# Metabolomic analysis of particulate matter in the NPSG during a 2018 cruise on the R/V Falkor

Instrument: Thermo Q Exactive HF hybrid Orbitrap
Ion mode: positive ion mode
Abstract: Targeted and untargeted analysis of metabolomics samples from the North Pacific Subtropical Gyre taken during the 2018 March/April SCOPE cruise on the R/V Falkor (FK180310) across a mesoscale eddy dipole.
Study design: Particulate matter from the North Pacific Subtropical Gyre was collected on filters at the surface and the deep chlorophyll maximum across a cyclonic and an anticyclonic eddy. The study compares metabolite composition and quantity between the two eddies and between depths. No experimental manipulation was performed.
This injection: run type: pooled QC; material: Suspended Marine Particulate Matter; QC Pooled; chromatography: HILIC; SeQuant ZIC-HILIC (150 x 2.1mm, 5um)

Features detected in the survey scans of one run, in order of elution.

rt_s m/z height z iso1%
125 185.081 1.7e5 - -
125 169.134 1.2e5 - -
125 178.086 6.5e4 - -
126 212.128 1.8e5 - -
127 247.167 1.0e5 - -
127 202.108 6.4e4 - -
127 133.105 5.2e4 - -
127 128.107 5.0e4 - -
128 124.004 2.7e5 - -
128 161.999 1.6e5 - -
128 137.984 1.5e5 - -
128 102.034 1.1e5 - -
128 96.958 1.0e5 - -
128 73.532 9.3e4 - -
128 165.071 7.9e4 - -
128 268.893 7.7e4 - -
128 293.909 6.7e4 - -
128 203.956 6.5e4 - -
128 160.097 6.2e4 - -
128 80.980 6.0e4 - -
128 113.071 5.7e4 - -
128 105.045 4.8e4 - -
130 173.078 2.0e5 - -
130 89.060 1.2e5 - -
130 117.091 5.6e4 - -
130 198.113 5.5e4 - -
130 315.180 4.8e4 - -
130 383.400 4.8e4 - -
130 110.072 1.6e5 - -
130 119.090 5.4e4 - -
131 157.170 5.4e4 - -
131 358.222 5.0e4 - -
131 434.239 4.9e4 - -
132 234.077 1.5e5 - -
132 383.205 5.7e4 - -
132 220.118 5.6e4 - -
132 283.283 5.6e4 - -
132 313.126 5.4e4 - -
132 60.064 5.1e4 - -
133 165.091 2.4e5 - -
133 156.102 1.3e5 - -
133 172.097 7.9e4 - -
133 184.097 5.7e4 - -
133 87.056 5.6e4 - -
133 175.112 5.5e4 - -
133 207.102 5.4e4 - -
133 160.133 5.3e4 - -
133 214.107 5.2e4 - -
133 149.014 5.2e4 - -
133 240.123 5.0e4 - -
133 315.301 4.7e4 - -
133 363.221 4.7e4 - -
133 387.200 4.7e4 - -
134 200.128 1.8e5 - -
134 166.046 1.7e5 - -
134 206.139 1.5e5 - -
134 171.065 1.3e5 - -
134 284.149 9.4e4 - -
134 172.116 6.6e4 - -
134 218.103 5.6e4 - -
134 119.069 4.6e4 - -
135 399.912 2.9e5 - -
135 223.094 2.4e5 - -
135 194.085 7.3e4 - -
135 181.031 7.2e4 - -
135 147.080 7.0e4 - -
135 138.055 6.7e4 - -
135 376.197 6.1e4 - -
135 164.107 6.0e4 - -
135 183.121 6.0e4 - -
135 147.092 5.0e4 - -
135 106.905 4.9e4 - -
136 106.066 7.3e4 - -
136 530.816 5.9e4 - -
136 80.980 4.7e4 - -
139 119.090 4.3e4 - -
139 321.211 4.2e4 - -
140 116.119 9.9e4 - -
140 93.041 6.2e4 - -
140 143.070 4.8e4 - -
141 142.086 4.1e4 - -
142 285.030 3.8e4 - -
143 89.072 7.9e4 - -
143 294.155 4.2e4 - -
143 198.113 4.1e4 - -
143 159.117 6.1e4 - -
144 135.097 6.6e4 - -
144 140.107 4.7e4 - -
144 147.984 4.6e4 - -
144 147.092 4.1e4 - -
145 260.113 2.6e5 - -
145 314.184 8.0e4 - -
145 363.221 5.3e4 - -
145 273.170 4.2e4 - -
146 110.105 4.2e4 - -
147 105.045 4.3e4 - -
148 365.237 6.2e4 - -
148 383.400 5.5e4 - -
148 464.286 4.6e4 - -
148 244.191 4.0e4 - -
